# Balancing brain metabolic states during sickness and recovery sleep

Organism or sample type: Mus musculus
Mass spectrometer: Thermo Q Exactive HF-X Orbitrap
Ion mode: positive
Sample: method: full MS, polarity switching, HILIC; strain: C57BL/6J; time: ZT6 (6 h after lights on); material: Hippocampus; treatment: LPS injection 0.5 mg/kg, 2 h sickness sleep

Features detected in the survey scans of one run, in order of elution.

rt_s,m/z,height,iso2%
238,128.118,2.8e5,-
238,128.081,2.8e5,-
239,268.081,6.2e5,-
239,67.275,5.4e5,-
239,115.075,4.4e5,-
239,214.099,4.3e5,-
240,372.077,1.1e6,-
240,268.128,7.1e5,-
240,136.075,6.4e5,-
240,268.122,5.4e5,-
240,257.113,3.5e5,-
240,111.080,2.8e5,-
242,268.141,2.7e6,-
242,136.058,6.7e5,-
242,268.084,6.5e5,-
243,268.095,4.6e6,-
243,268.068,3.5e6,-
243,268.092,1.7e6,-
243,136.049,8.9e5,-
243,67.275,6.1e5,-
243,212.070,4.3e5,-
243,389.091,2.8e5,-
244,390.088,1.1e6,-
244,269.385,3.6e5,-
244,139.112,3.0e5,-
244,332.331,2.9e5,-
245,67.025,4.6e6,-
245,137.059,1.8e6,-
245,294.100,1.4e6,-
245,119.035,1.1e6,-
245,543.186,5.8e5,-
245,67.276,5.0e5,-
245,371.081,4.3e5,-
245,178.072,2.7e5,-
246,67.025,5.4e6,-
246,272.096,7.4e5,-
246,67.275,5.9e5,-
246,212.119,4.2e5,-
246,213.095,4.1e5,-
246,191.085,3.8e5,-
246,271.598,3.2e5,-
246,186.149,2.7e5,-
247,194.084,5.1e6,-
247,118.086,4.0e6,-
247,268.139,3.5e6,-
247,293.104,3.5e5,-
248,125.071,4.4e6,-
248,268.110,4.1e6,15
248,268.070,2.4e6,-
248,268.115,2.3e6,-
248,136.059,1.0e6,-
248,136.066,7.5e5,-
248,268.117,7.4e5,-
248,461.181,7.2e5,-
248,268.087,7.0e5,-
248,212.089,5.4e5,-
248,212.100,5.1e5,-
248,196.080,3.3e5,-
248,212.103,3.3e5,-
249,268.129,7.1e5,-
249,172.206,6.1e5,-
249,647.458,4.1e5,-
249,320.243,3.8e5,-
249,468.065,2.5e5,-
251,136.049,8.7e5,-
251,266.832,3.5e5,-
252,67.025,3.0e6,-
252,85.076,5.3e5,-
252,179.048,3.1e5,-
253,137.081,2.0e6,-
253,98.071,1.8e6,-
253,112.087,8.8e5,-
253,110.071,8.2e5,-
253,122.071,7.5e5,-
253,163.098,4.9e5,-
253,138.066,4.2e5,-
253,125.082,4.1e5,-
253,136.087,3.5e5,-
253,152.082,3.3e5,-
253,154.097,2.8e5,-
253,165.077,2.6e5,-
253,217.119,2.5e5,-
255,584.196,2.7e5,-
256,118.086,3.7e6,-
256,289.248,3.7e5,-
257,212.089,4.1e5,-
260,118.086,3.7e6,-
260,199.037,9.9e5,-
260,258.170,6.8e5,-
261,171.113,3.8e6,-
261,112.087,1.4e6,-
261,85.076,1.3e6,-
261,110.071,9.1e5,-
261,99.055,8.7e5,-
261,122.071,7.5e5,-
261,97.076,6.1e5,-
261,276.180,5.2e5,-
261,136.087,4.4e5,-
261,109.076,4.1e5,-
261,128.118,2.9e5,-
261,227.125,2.8e5,-
262,115.063,8.0e5,-
262,331.222,3.5e5,-
263,412.163,8.6e5,-
263,123.117,6.7e5,-
263,420.162,3.6e5,-
264,119.070,4.7e6,-
264,125.071,4.5e6,-
264,114.056,7.0e5,-
264,114.077,4.3e5,-
264,206.102,4.0e5,-
264,325.154,3.6e5,-
264,283.140,2.8e5,-
266,124.097,1.9e6,-
268,254.140,2.4e6,-
268,236.117,3.8e5,-
268,127.075,3.3e5,-
269,135.102,2.7e6,-
269,98.071,2.0e6,-
269,85.076,1.8e6,-
269,237.114,1.6e6,-
269,112.087,1.1e6,-
269,110.071,9.1e5,-
269,122.071,7.2e5,-
269,97.076,7.1e5,-
269,126.066,3.2e5,-
270,218.139,1.6e6,-
270,253.144,5.4e5,-
271,160.097,2.8e6,-
271,137.068,9.0e5,-
271,528.262,4.2e5,-
271,259.096,2.8e5,-
272,384.203,3.5e6,-
272,383.207,8.0e5,-
272,115.087,3.6e5,-
273,241.203,3.5e6,-
273,137.093,1.1e6,-
273,447.181,4.4e5,-
273,356.154,3.0e5,-
273,154.103,2.9e5,-
274,125.071,4.3e6,-
274,303.122,3.5e6,-
274,137.093,1.0e6,-
274,319.096,9.1e5,-
274,302.125,7.4e5,52
277,160.097,4.2e6,-
277,159.063,3.1e6,-
277,155.111,2.5e6,-
277,80.049,1.3e6,-
277,158.118,1.1e6,-
277,112.076,9.5e5,-
277,89.060,9.3e5,-
277,187.108,4.2e5,-
277,72.052,3.7e5,-
278,194.084,2.9e6,-
278,228.232,2.4e6,-
278,423.182,2.2e6,-
278,245.119,8.5e5,-
278,129.105,7.4e5,-
278,215.108,5.2e5,-
278,111.044,4.5e5,-
278,283.144,3.9e5,-
278,451.245,3.2e5,-
278,70.284,2.4e5,-
279,263.129,3.2e6,-
279,425.199,1.8e6,-
279,297.170,1.5e6,45
279,137.094,1.3e6,-
279,424.203,9.2e5,-
279,82.065,8.2e5,-
279,119.060,2.5e5,-
280,137.068,1.4e6,-
280,154.092,3.7e5,-
280,445.164,3.1e5,-
280,161.100,2.9e5,-
280,101.051,2.5e5,-
281,125.071,3.9e6,-
281,166.072,1.4e6,-
281,83.060,1.2e6,-
281,101.071,8.4e5,-
281,262.133,7.3e5,57
281,442.225,3.5e5,-
281,229.235,3.0e5,-
281,186.093,2.9e5,-
282,255.144,2.7e6,-
283,194.084,3.3e6,-
284,266.123,3.4e5,-
284,136.064,3.0e5,-
286,137.082,1.9e6,-
286,137.084,1.2e6,-
286,137.084,9.2e5,-
286,137.078,6.4e5,-
286,281.147,4.9e5,-
286,125.036,3.1e5,-
287,182.160,1.2e6,-
287,137.094,9.2e5,-
287,137.069,8.0e5,-
288,258.081,9.7e5,-
288,304.299,5.6e5,-
288,267.058,4.2e5,-
